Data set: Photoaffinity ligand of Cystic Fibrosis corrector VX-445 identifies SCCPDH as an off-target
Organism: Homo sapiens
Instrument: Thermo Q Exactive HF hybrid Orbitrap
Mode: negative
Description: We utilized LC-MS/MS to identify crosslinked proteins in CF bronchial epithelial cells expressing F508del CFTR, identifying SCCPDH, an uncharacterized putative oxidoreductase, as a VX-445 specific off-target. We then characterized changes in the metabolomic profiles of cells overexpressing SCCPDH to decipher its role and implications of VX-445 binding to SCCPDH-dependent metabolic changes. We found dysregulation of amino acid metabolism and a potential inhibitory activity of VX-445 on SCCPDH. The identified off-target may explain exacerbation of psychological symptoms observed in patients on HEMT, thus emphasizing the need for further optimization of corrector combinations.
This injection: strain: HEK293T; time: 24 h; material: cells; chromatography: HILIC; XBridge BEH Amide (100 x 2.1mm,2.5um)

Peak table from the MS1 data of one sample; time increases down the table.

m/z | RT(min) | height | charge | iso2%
161.045 | 6.50 | 2.8e4 | - | -
293.049 | 6.50 | 2.7e4 | - | -
71.014 | 6.50 | 2.6e4 | - | -
215.033 | 6.50 | 1.5e5 | 1 | 33
242.052 | 6.50 | 3.9e4 | - | -
192.928 | 6.55 | 2.7e4 | - | -
514.673 | 6.60 | 6.6e4 | 2 | -
211.001 | 6.63 | 4.1e4 | - | -
129.975 | 6.64 | 4.7e4 | - | -
116.928 | 6.67 | 2.5e5 | - | -
261.073 | 6.69 | 2.8e4 | - | -
190.928 | 6.76 | 5.5e4 | - | -
132.867 | 6.82 | 4.6e4 | - | -
303.084 | 6.83 | 9.6e4 | 1 | -
325.066 | 6.83 | 4.0e4 | 1 | -
134.864 | 6.84 | 2.7e4 | - | -
146.965 | 6.85 | 5.8e4 | - | -
334.025 | 6.89 | 2.7e4 | - | -
266.037 | 6.90 | 3.0e4 | - | -
198.049 | 6.91 | 2.2e5 | 1 | -
215.040 | 6.91 | 4.4e4 | - | -
351.101 | 6.91 | 4.3e4 | - | -
188.020 | 6.91 | 2.4e4 | - | -
436.165 | 6.92 | 4.4e4 | 1 | -
676.324 | 6.94 | 3.1e4 | 1 | -
173.926 | 6.95 | 7.9e4 | - | -
545.253 | 6.95 | 3.8e4 | 1 | -
121.040 | 6.95 | 2.6e4 | - | -
284.117 | 6.95 | 2.6e4 | - | -
171.946 | 6.95 | 9.3e4 | - | -
89.044 | 6.96 | 1.3e5 | - | -
785.412 | 6.97 | 4.4e4 | 1 | -
523.271 | 6.97 | 3.7e4 | - | -
261.132 | 6.98 | 1.5e5 | 1 | -
654.342 | 6.98 | 6.0e4 | 1 | -
261.064 | 6.98 | 3.3e4 | - | -
392.201 | 6.98 | 7.7e4 | 1 | -
358.995 | 6.99 | 2.4e4 | - | -
226.083 | 6.99 | 7.2e4 | - | -
105.019 | 6.99 | 6.8e4 | - | -
131.058 | 6.99 | 3.8e4 | - | -
108.012 | 7.00 | 2.7e5 | 1 | -
124.007 | 7.00 | 5.6e4 | - | -
112.051 | 7.01 | 1.6e5 | - | -
106.041 | 7.01 | 5.1e4 | - | -
207.937 | 7.01 | 2.4e4 | - | -
291.007 | 7.02 | 4.6e4 | - | -
209.004 | 7.02 | 3.4e4 | - | -
274.974 | 7.02 | 3.1e4 | - | -
337.044 | 7.02 | 2.8e4 | - | -
147.029 | 7.02 | 2.5e4 | - | -
112.985 | 7.02 | 2.6e5 | - | -
635.265 | 7.02 | 4.4e4 | - | -
138.970 | 7.02 | 2.5e4 | - | -
242.055 | 7.02 | 6.1e4 | - | -
132.867 | 7.02 | 5.9e4 | - | -
134.864 | 7.03 | 3.3e4 | - | -
373.124 | 7.03 | 5.6e4 | - | -
264.037 | 7.04 | 9.2e4 | - | -
89.044 | 7.04 | 6.4e4 | - | -
235.003 | 7.04 | 5.8e4 | - | -
431.016 | 7.04 | 2.3e4 | - | -
133.013 | 7.05 | 2.3e5 | - | -
191.019 | 7.05 | 6.3e4 | - | -
185.006 | 7.05 | 4.3e4 | - | -
285.001 | 7.05 | 4.2e4 | - | -
115.003 | 7.05 | 2.7e4 | - | -
188.998 | 7.05 | 2.5e4 | - | -
526.176 | 7.05 | 2.5e4 | - | -
232.932 | 7.05 | 6.9e4 | - | -
267.010 | 7.05 | 4.3e4 | - | -
217.013 | 7.05 | 3.7e4 | - | -
265.929 | 7.05 | 2.4e4 | - | -
485.117 | 7.05 | 4.8e4 | - | -
134.894 | 7.05 | 4.4e4 | - | -
229.937 | 7.05 | 3.4e4 | - | -
238.095 | 7.06 | 1.8e5 | - | -
187.941 | 7.06 | 1.6e5 | - | -
239.087 | 7.06 | 9.0e4 | - | -
597.111 | 7.06 | 3.8e4 | - | -
390.871 | 7.06 | 2.8e4 | - | -
232.935 | 7.06 | 2.8e4 | - | -
299.016 | 7.06 | 2.6e4 | - | -
349.084 | 7.06 | 1.9e5 | 1 | -
287.052 | 7.06 | 1.2e5 | - | -
92.996 | 7.06 | 9.4e4 | - | -
360.072 | 7.06 | 6.6e4 | 1 | -
220.988 | 7.06 | 4.0e4 | - | -
367.004 | 7.06 | 3.2e4 | - | -
210.910 | 7.07 | 2.1e5 | - | -
202.997 | 7.07 | 8.1e4 | - | -
138.984 | 7.07 | 6.7e4 | - | -
190.951 | 7.07 | 5.0e4 | - | -
188.981 | 7.07 | 4.4e4 | - | -
317.007 | 7.07 | 3.6e4 | - | -
252.994 | 7.07 | 3.6e4 | - | -
381.019 | 7.07 | 2.4e4 | - | -
302.052 | 7.08 | 1.2e5 | - | -
178.884 | 7.08 | 8.9e4 | - | -
193.907 | 7.08 | 8.8e4 | - | -
371.066 | 7.08 | 7.1e4 | - | -
251.913 | 7.08 | 5.8e4 | - | -
334.971 | 7.08 | 3.9e4 | - | -
349.013 | 7.08 | 3.0e4 | - | -
497.173 | 7.08 | 3.0e4 | - | -
305.079 | 7.08 | 2.3e4 | - | -
244.960 | 7.08 | 1.6e5 | - | -
356.953 | 7.08 | 7.1e4 | - | -
472.064 | 7.08 | 3.7e4 | - | -
211.910 | 7.08 | 2.4e4 | - | -
483.059 | 7.09 | 2.6e4 | - | -
468.945 | 7.09 | 3.0e4 | - | -
490.927 | 7.09 | 2.7e4 | - | -
378.934 | 7.10 | 5.0e4 | - | -
216.853 | 7.10 | 4.8e4 | - | -
196.894 | 7.10 | 4.8e4 | - | -
208.962 | 7.11 | 2.7e4 | - | -
100.933 | 7.11 | 2.3e5 | - | -
312.948 | 7.12 | 3.0e4 | - | -
217.119 | 7.12 | 2.5e4 | - | -
178.972 | 7.13 | 8.0e4 | - | -
132.867 | 7.16 | 4.2e4 | - | -
91.030 | 7.17 | 2.4e4 | - | -
373.209 | 7.18 | 1.5e5 | 1 | -
434.215 | 7.18 | 2.3e4 | 1 | -
144.923 | 7.19 | 1.0e5 | - | -
127.051 | 7.23 | 5.7e4 | - | -
171.946 | 7.23 | 2.5e4 | - | -
100.933 | 7.23 | 2.6e5 | - | -
115.920 | 7.23 | 1.3e5 | - | -
118.923 | 7.23 | 2.4e4 | - | -
192.033 | 7.27 | 4.7e4 | - | -
374.094 | 7.27 | 4.7e4 | - | -
347.075 | 7.27 | 2.9e4 | - | -
252.025 | 7.28 | 5.3e4 | - | -
430.157 | 7.28 | 9.3e4 | 1 | -
146.965 | 7.28 | 6.2e4 | - | -
99.926 | 7.30 | 1.1e5 | - | -
231.098 | 7.30 | 9.9e4 | 1 | -
327.079 | 7.30 | 9.2e4 | 1 | -
118.926 | 7.30 | 2.6e4 | - | -
176.009 | 7.30 | 6.6e4 | - | -
178.006 | 7.30 | 2.5e4 | - | -
203.028 | 7.31 | 2.1e5 | 1 | -
215.103 | 7.31 | 5.3e4 | - | -
468.119 | 7.31 | 3.3e4 | - | -
400.131 | 7.31 | 6.1e4 | - | -
327.005 | 7.31 | 3.0e4 | - | -
405.016 | 7.31 | 2.5e4 | - | -
72.009 | 7.32 | 5.9e4 | - | -
256.985 | 7.32 | 3.5e4 | - | -
275.065 | 7.32 | 2.5e4 | - | -
160.061 | 7.32 | 2.4e5 | - | -
96.970 | 7.32 | 1.3e5 | - | -
245.095 | 7.32 | 5.1e4 | - | -
119.047 | 7.32 | 3.9e4 | - | -
317.007 | 7.32 | 2.7e4 | - | -
230.043 | 7.32 | 2.5e4 | - | -
433.012 | 7.32 | 2.4e4 | - | -
170.990 | 7.33 | 2.3e5 | 1 | -
378.037 | 7.33 | 1.0e5 | 1 | -
202.997 | 7.33 | 8.5e4 | - | -
304.079 | 7.33 | 6.0e4 | 1 | -
144.991 | 7.33 | 5.0e4 | - | -
409.079 | 7.33 | 4.0e4 | - | -
241.010 | 7.33 | 3.8e4 | - | -
159.077 | 7.33 | 3.8e4 | - | -
128.996 | 7.33 | 2.7e4 | - | -
286.026 | 7.33 | 2.5e4 | - | -
286.996 | 7.33 | 2.4e4 | - | -
162.998 | 7.33 | 2.4e4 | - | -
305.023 | 7.33 | 2.3e4 | - | -
186.038 | 7.33 | 1.5e5 | - | -
238.010 | 7.33 | 6.6e4 | - | -
259.979 | 7.33 | 6.1e4 | 1 | -
410.087 | 7.33 | 4.1e4 | 1 | 70
235.003 | 7.33 | 3.7e4 | - | -
216.028 | 7.33 | 3.7e4 | - | -
373.010 | 7.33 | 3.4e4 | - | -
355.020 | 7.33 | 3.1e4 | - | -
267.010 | 7.34 | 3.8e4 | - | -
273.017 | 7.34 | 3.4e4 | - | -
152.996 | 7.34 | 3.2e4 | - | -
226.995 | 7.34 | 3.0e4 | - | -
304.985 | 7.34 | 2.9e4 | - | -
299.016 | 7.34 | 2.7e4 | - | -
391.001 | 7.34 | 2.5e4 | - | -
290.021 | 7.34 | 1.8e5 | - | -
200.973 | 7.34 | 1.1e5 | - | -
302.021 | 7.34 | 8.8e4 | - | -
237.109 | 7.34 | 6.9e4 | - | -
240.021 | 7.34 | 5.6e4 | - | -
217.976 | 7.34 | 5.1e4 | - | -
155.975 | 7.34 | 4.1e4 | - | -
337.034 | 7.34 | 2.9e4 | - | -
272.995 | 7.34 | 2.9e4 | - | -
98.939 | 7.34 | 2.5e4 | - | -
399.010 | 7.34 | 2.4e4 | - | -
173.093 | 7.34 | 1.5e5 | - | -
216.853 | 7.34 | 4.4e4 | - | -
185.006 | 7.34 | 4.2e4 | - | -
904.469 | 7.34 | 3.5e4 | - | -
332.032 | 7.34 | 3.5e4 | - | -
130.992 | 7.34 | 3.3e4 | - | -
173.986 | 7.34 | 3.0e4 | - | -
387.026 | 7.34 | 2.4e4 | - | -
323.013 | 7.35 | 4.1e4 | - | -
341.004 | 7.35 | 3.3e4 | - | -
285.001 | 7.35 | 2.7e4 | - | -
217.013 | 7.35 | 2.6e4 | - | -
437.023 | 7.35 | 2.3e4 | - | -
259.001 | 7.36 | 4.7e4 | - | -
259.982 | 7.36 | 3.1e4 | - | -
220.988 | 7.37 | 2.5e4 | - | -
177.033 | 7.37 | 2.4e4 | - | -
142.050 | 7.38 | 5.0e4 | - | -
323.084 | 7.38 | 2.4e4 | - | -
116.071 | 7.38 | 4.1e4 | - | -
390.871 | 7.38 | 2.5e4 | - | -
903.466 | 7.38 | 5.8e4 | 2 | -
149.045 | 7.38 | 2.6e4 | - | -
239.077 | 7.39 | 5.5e4 | - | -
301.102 | 7.39 | 3.0e4 | - | -
319.002 | 7.39 | 2.4e4 | - | -
358.136 | 7.39 | 1.6e5 | - | -
277.051 | 7.39 | 5.0e4 | - | -
401.006 | 7.39 | 2.5e4 | - | -
182.043 | 7.39 | 2.5e4 | - | -
84.009 | 7.40 | 2.8e4 | - | -
203.103 | 7.40 | 3.0e4 | - | -
232.935 | 7.40 | 2.6e4 | - | -
275.054 | 7.41 | 1.5e5 | - | -
105.019 | 7.41 | 4.9e4 | - | -
302.073 | 7.41 | 7.9e4 | - | -
188.981 | 7.41 | 2.7e4 | - | -
186.038 | 7.42 | 1.9e5 | - | -
176.998 | 7.42 | 3.2e4 | - | -
127.000 | 7.42 | 2.6e4 | - | -
243.099 | 7.42 | 1.5e5 | - | -
232.932 | 7.42 | 5.0e4 | - | -
187.941 | 7.43 | 1.3e5 | - | -
260.958 | 7.43 | 1.0e5 | - | -
114.933 | 7.44 | 3.6e4 | - | -
194.905 | 7.44 | 5.2e4 | - | -
219.955 | 7.44 | 3.3e4 | - | -
112.040 | 7.44 | 2.3e4 | - | -
135.029 | 7.45 | 9.9e4 | - | -
134.894 | 7.45 | 7.6e4 | - | -
115.003 | 7.45 | 5.2e4 | - | -
191.019 | 7.45 | 3.8e4 | - | -
351.009 | 7.45 | 2.9e4 | - | -
156.947 | 7.45 | 2.7e4 | - | -
252.994 | 7.45 | 2.4e4 | - | -
250.982 | 7.45 | 2.4e4 | - | -
321.050 | 7.45 | 6.3e4 | 1 | -
347.075 | 7.46 | 3.6e4 | - | -
138.984 | 7.47 | 1.1e5 | - | -
240.051 | 7.48 | 4.9e4 | 1 | -
374.094 | 7.48 | 3.1e4 | - | -
342.044 | 7.48 | 2.5e5 | 1 | -
138.984 | 7.48 | 1.0e5 | - | -
410.032 | 7.48 | 4.9e4 | - | -
364.027 | 7.48 | 3.3e4 | - | -
110.024 | 7.49 | 3.2e4 | - | -
357.104 | 7.50 | 2.3e4 | - | -
419.988 | 7.51 | 3.4e4 | - | -
663.116 | 7.52 | 2.5e4 | - | -
194.012 | 7.54 | 2.8e4 | - | -
290.088 | 7.55 | 3.2e4 | - | -
211.001 | 7.58 | 2.5e4 | - | -
229.083 | 7.61 | 2.7e4 | - | -
144.923 | 7.62 | 1.2e5 | - | -
115.920 | 7.63 | 1.4e5 | - | -
118.923 | 7.63 | 2.8e4 | - | -
174.956 | 7.67 | 8.4e4 | - | -
190.928 | 7.68 | 4.9e4 | - | -
91.030 | 7.68 | 2.4e4 | - | -
377.086 | 7.71 | 3.1e4 | - | -
127.050 | 7.72 | 2.2e5 | - | -
404.105 | 7.72 | 3.6e4 | - | -
128.034 | 7.72 | 1.7e5 | - | -
213.049 | 7.72 | 1.2e5 | 1 | -
387.115 | 7.72 | 8.6e4 | 1 | -
106.040 | 7.72 | 6.1e4 | - | -
230.039 | 7.73 | 4.0e4 | - | -
341.109 | 7.73 | 2.5e4 | - | -
203.020 | 7.73 | 2.3e4 | - | -
487.179 | 7.73 | 8.7e4 | 1 | -
381.101 | 7.73 | 2.8e4 | - | -
164.038 | 7.73 | 2.7e4 | - | -
313.113 | 7.74 | 2.2e5 | 1 | -
265.021 | 7.74 | 4.6e4 | - | -
481.164 | 7.74 | 3.9e4 | 1 | -
200.997 | 7.74 | 2.9e4 | - | -
243.039 | 7.74 | 2.6e4 | - | -
337.042 | 7.74 | 2.5e4 | - | -
491.120 | 7.74 | 2.4e4 | - | -
285.990 | 7.74 | 2.4e4 | - | -
331.996 | 7.74 | 4.3e4 | - | -
291.131 | 7.75 | 8.6e4 | 1 | -
115.920 | 7.75 | 7.3e4 | - | -
244.987 | 7.75 | 3.0e4 | - | -
432.059 | 7.75 | 2.9e4 | - | -
168.990 | 7.76 | 2.2e5 | - | -
336.079 | 7.76 | 6.6e4 | - | -
488.163 | 7.76 | 5.8e4 | 1 | -
182.986 | 7.76 | 3.5e4 | - | -
491.096 | 7.76 | 3.3e4 | - | -
201.088 | 7.76 | 2.9e4 | - | -
138.984 | 7.77 | 2.2e5 | - | -
109.040 | 7.77 | 6.9e4 | - | -
292.115 | 7.77 | 3.2e4 | - | -
314.097 | 7.77 | 2.0e5 | 1 | -
101.072 | 7.77 | 4.8e4 | - | -
346.034 | 7.77 | 4.4e4 | - | -
348.035 | 7.77 | 3.3e4 | - | -
381.019 | 7.79 | 2.3e4 | - | -
266.005 | 7.80 | 8.6e4 | - | -
130.039 | 7.80 | 3.6e4 | - | -
249.019 | 7.80 | 3.0e4 | - | -
148.052 | 7.80 | 2.8e4 | - | -
331.023 | 7.80 | 2.4e4 | - | -
220.988 | 7.80 | 4.0e4 | - | -
153.000 | 7.80 | 3.7e4 | - | -
302.991 | 7.81 | 3.5e4 | - | -
299.016 | 7.81 | 3.3e4 | - | -
244.023 | 7.81 | 6.2e4 | - | -
452.171 | 7.81 | 3.6e4 | - | -
349.013 | 7.81 | 3.0e4 | - | -
367.004 | 7.81 | 2.9e4 | - | -
455.014 | 7.81 | 2.5e4 | - | -
184.970 | 7.81 | 2.5e4 | - | -
437.023 | 7.81 | 2.5e4 | - | -
201.981 | 7.81 | 5.7e4 | - | -
285.001 | 7.81 | 4.7e4 | - | -
185.006 | 7.81 | 4.7e4 | - | -
371.001 | 7.81 | 4.3e4 | - | -
165.960 | 7.81 | 3.7e4 | - | -
435.040 | 7.81 | 3.2e4 | - | -
334.998 | 7.81 | 2.9e4 | - | -
216.854 | 7.81 | 2.8e4 | - | -
227.960 | 7.81 | 2.7e4 | - | -
84.045 | 7.81 | 2.6e4 | - | -
390.870 | 7.81 | 2.5e4 | - | -
147.042 | 7.82 | 1.3e5 | - | -
347.019 | 7.82 | 1.1e5 | - | -
246.971 | 7.82 | 4.1e4 | - | -
146.482 | 7.82 | 3.0e4 | - | -
180.989 | 7.82 | 2.5e4 | - | -
183.970 | 7.82 | 2.5e5 | - | -
337.063 | 7.82 | 2.5e5 | - | -
293.099 | 7.82 | 1.3e5 | - | -
170.990 | 7.82 | 1.2e5 | - | -
346.011 | 7.82 | 1.1e5 | - | -
94.995 | 7.82 | 5.9e4 | - | -
359.045 | 7.82 | 5.9e4 | - | -
187.941 | 7.82 | 5.6e4 | - | -
232.932 | 7.82 | 4.1e4 | - | -
308.998 | 7.82 | 3.2e4 | - | -
287.987 | 7.82 | 3.0e4 | - | -
399.010 | 7.82 | 2.7e4 | - | -
231.932 | 7.83 | 2.1e5 | - | -
168.027 | 7.83 | 8.8e4 | - | -
115.003 | 7.83 | 5.3e4 | - | -
214.033 | 7.83 | 4.9e4 | - | -
317.007 | 7.83 | 4.0e4 | - | -
515.046 | 7.83 | 3.7e4 | - | -
188.981 | 7.83 | 3.5e4 | - | -
331.055 | 7.83 | 3.4e4 | - | -
267.010 | 7.83 | 3.4e4 | - | -
145.611 | 7.83 | 3.3e4 | - | -
240.051 | 7.83 | 2.9e4 | - | -
85.029 | 7.83 | 2.8e4 | - | -
383.015 | 7.83 | 2.6e4 | - | -
118.050 | 7.83 | 1.9e5 | - | -
191.019 | 7.83 | 1.9e5 | 1 | -
369.000 | 7.83 | 5.4e4 | - | -
235.003 | 7.83 | 4.7e4 | - | -
484.117 | 7.83 | 4.0e4 | - | -
211.006 | 7.83 | 3.0e4 | - | -
129.019 | 7.84 | 6.6e4 | - | -
146.064 | 7.84 | 1.6e5 | - | -
316.044 | 7.84 | 8.7e4 | - | -
146.050 | 7.84 | 7.8e4 | - | -
202.997 | 7.84 | 7.1e4 | - | -
338.026 | 7.84 | 7.0e4 | - | -
146.012 | 7.84 | 6.5e4 | - | -
74.025 | 7.84 | 5.1e4 | - | -
101.024 | 7.84 | 3.8e4 | - | -
338.067 | 7.84 | 2.9e4 | - | -
401.005 | 7.84 | 2.4e4 | - | -
316.084 | 7.84 | 7.5e4 | - | -
420.199 | 7.84 | 4.7e4 | - | -
343.995 | 7.84 | 3.4e4 | - | -
351.014 | 7.84 | 3.3e4 | - | -
276.991 | 7.84 | 2.6e4 | - | -
349.019 | 7.85 | 6.5e4 | - | -
331.046 | 7.85 | 4.8e4 | - | -
252.994 | 7.85 | 3.9e4 | - | -
506.098 | 7.85 | 3.7e4 | - | -
